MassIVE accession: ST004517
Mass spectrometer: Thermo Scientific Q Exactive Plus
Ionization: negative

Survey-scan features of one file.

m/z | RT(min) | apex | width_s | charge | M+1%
113.926 | 15.23 | 3.3e5 | 13 | - | -
586.505 | 15.23 | 2.9e5 | 4 | 1 | 37
117.929 | 15.23 | 1.9e5 | 5 | 1 | 7
142.929 | 15.23 | 1.8e5 | 16 | - | -
117.919 | 15.23 | 1.7e5 | 12 | - | -
475.328 | 15.23 | 1.6e5 | 3 | 1 | 31
96.960 | 15.23 | 1.3e5 | 4 | - | -
128.035 | 15.23 | 1.0e5 | 4 | - | -
394.332 | 15.23 | 9.8e4 | 4 | 1 | 27
174.016 | 15.23 | 9.5e4 | 5 | - | -
114.934 | 15.23 | 9.2e4 | 5 | - | -
325.184 | 15.24 | 9.0e5 | 3 | 1 | 20
101.934 | 15.24 | 6.4e5 | 15 | 1 | 4
293.179 | 15.24 | 2.1e5 | 4 | 1 | 15
265.148 | 15.24 | 1.7e5 | 4 | 1 | 13
102.932 | 15.24 | 1.4e5 | 11 | - | -
509.288 | 15.24 | 1.3e5 | 4 | 1 | 24
187.942 | 15.24 | 1.3e5 | 4 | - | -
301.238 | 15.24 | 1.2e5 | 3 | - | -
311.169 | 15.24 | 1.1e5 | 4 | 1 | 20
594.396 | 15.24 | 1.1e5 | 4 | 1 | 48
110.976 | 15.24 | 8.7e4 | 5 | - | -
106.041 | 15.25 | 9.3e5 | 2 | - | -
355.158 | 15.25 | 5.1e5 | 5 | 1 | 21
270.207 | 15.25 | 4.8e5 | 4 | 1 | 14
255.233 | 15.25 | 4.2e5 | 3 | 1 | 17
107.036 | 15.25 | 2.4e5 | 2 | - | -
570.509 | 15.25 | 2.2e5 | 4 | 1 | 39
339.200 | 15.25 | 1.8e5 | 4 | 1 | 23
131.036 | 15.25 | 1.3e5 | 3 | - | -
465.304 | 15.25 | 1.3e5 | 3 | 1 | 34
493.336 | 15.25 | 8.8e4 | 3 | 1 | 29
481.157 | 15.26 | 3.1e5 | 2 | 1 | 29
145.924 | 15.27 | 3.7e5 | 14 | - | -
719.547 | 15.27 | 9.7e4 | 9 | 1 | 50
633.506 | 15.29 | 2.5e5 | 3 | 1 | 39
606.487 | 15.29 | 1.4e5 | 4 | 1 | 34
655.527 | 15.30 | 2.1e5 | 3 | 1 | 46
124.002 | 15.30 | 1.8e5 | 3 | - | -
84.991 | 15.30 | 1.7e5 | 4 | - | -
101.981 | 15.30 | 1.3e5 | 3 | - | -
191.008 | 15.30 | 8.8e4 | 3 | - | -
169.025 | 15.31 | 4.4e5 | 12 | - | -
146.966 | 15.31 | 9.2e4 | 3 | - | -
145.052 | 15.32 | 1.0e5 | 2 | - | -
116.928 | 15.35 | 9.4e5 | 8 | - | -
116.921 | 15.35 | 7.0e5 | 14 | - | -
98.939 | 15.35 | 1.9e5 | 5 | - | -
183.934 | 15.35 | 5.9e5 | 18 | 1 | 2
459.348 | 15.35 | 5.1e5 | 2 | 1 | 30
381.174 | 15.35 | 3.9e5 | 4 | 1 | 25
673.541 | 15.35 | 2.5e5 | 4 | 1 | 47
281.248 | 15.35 | 1.3e5 | 2 | 1 | 18
124.002 | 15.38 | 1.6e5 | 2 | - | -
101.981 | 15.38 | 1.1e5 | 2 | - | -
146.966 | 15.38 | 9.3e4 | 2 | - | -
98.939 | 15.41 | 1.6e5 | 4 | - | -
117.919 | 15.41 | 1.5e5 | 10 | - | -
653.301 | 15.41 | 1.2e5 | 3 | 1 | 33
467.278 | 15.42 | 1.6e5 | 3 | 1 | 26
393.278 | 15.44 | 1.1e5 | 2 | 1 | 26
106.041 | 15.46 | 7.0e5 | 2 | - | -
337.205 | 15.48 | 1.2e5 | 9 | - | -
124.002 | 15.49 | 3.4e5 | 9 | 1 | 3
191.007 | 15.49 | 1.6e5 | 9 | 1 | 6
101.981 | 15.49 | 1.3e5 | 6 | - | -
169.025 | 15.50 | 5.0e5 | 3 | - | -
84.991 | 15.50 | 1.4e5 | 3 | - | -
116.928 | 15.52 | 3.2e5 | 14 | - | -
113.926 | 15.52 | 1.6e5 | 10 | - | -
90.010 | 15.53 | 1.1e5 | 2 | - | -
107.036 | 15.53 | 1.1e5 | 3 | - | -
169.025 | 15.55 | 5.1e5 | 3 | - | -
738.531 | 15.57 | 1.1e5 | 8 | 1 | 45
90.010 | 15.61 | 9.9e4 | 3 | - | -
468.369 | 15.61 | 9.6e4 | 6 | 1 | 31
653.512 | 15.62 | 3.4e5 | 7 | 1 | 44
457.226 | 15.62 | 2.6e5 | 3 | 1 | 32
113.926 | 15.64 | 1.7e5 | 3 | - | -
99.926 | 15.64 | 2.3e5 | 12 | 1 | 7
84.009 | 15.65 | 8.9e5 | 3 | 1 | 5
571.469 | 15.65 | 1.2e5 | 4 | 1 | 39
593.490 | 15.67 | 3.4e5 | 5 | 1 | 38
106.041 | 15.68 | 1.0e6 | 3 | 1 | 6
554.479 | 15.68 | 3.1e5 | 7 | 1 | 35
84.991 | 15.72 | 9.2e4 | 3 | - | -
144.923 | 15.75 | 1.0e6 | 3 | - | -
124.002 | 15.79 | 2.4e5 | 6 | - | -
99.926 | 15.79 | 1.5e5 | 3 | - | -
106.041 | 15.80 | 9.7e5 | 3 | 1 | 5
90.010 | 15.80 | 1.2e5 | 3 | - | -
131.036 | 15.80 | 9.2e4 | 3 | - | -
639.532 | 15.81 | 1.8e5 | 7 | 1 | 38
600.521 | 15.81 | 9.6e4 | 8 | 1 | 37
84.991 | 15.83 | 9.6e4 | 20 | - | -
116.928 | 15.83 | 1.8e5 | 7 | - | -
99.926 | 15.84 | 1.6e5 | 5 | - | -
113.926 | 15.84 | 9.5e4 | 2 | - | -
116.928 | 15.86 | 1.7e5 | 3 | - | -
90.010 | 15.86 | 1.2e5 | 2 | - | -
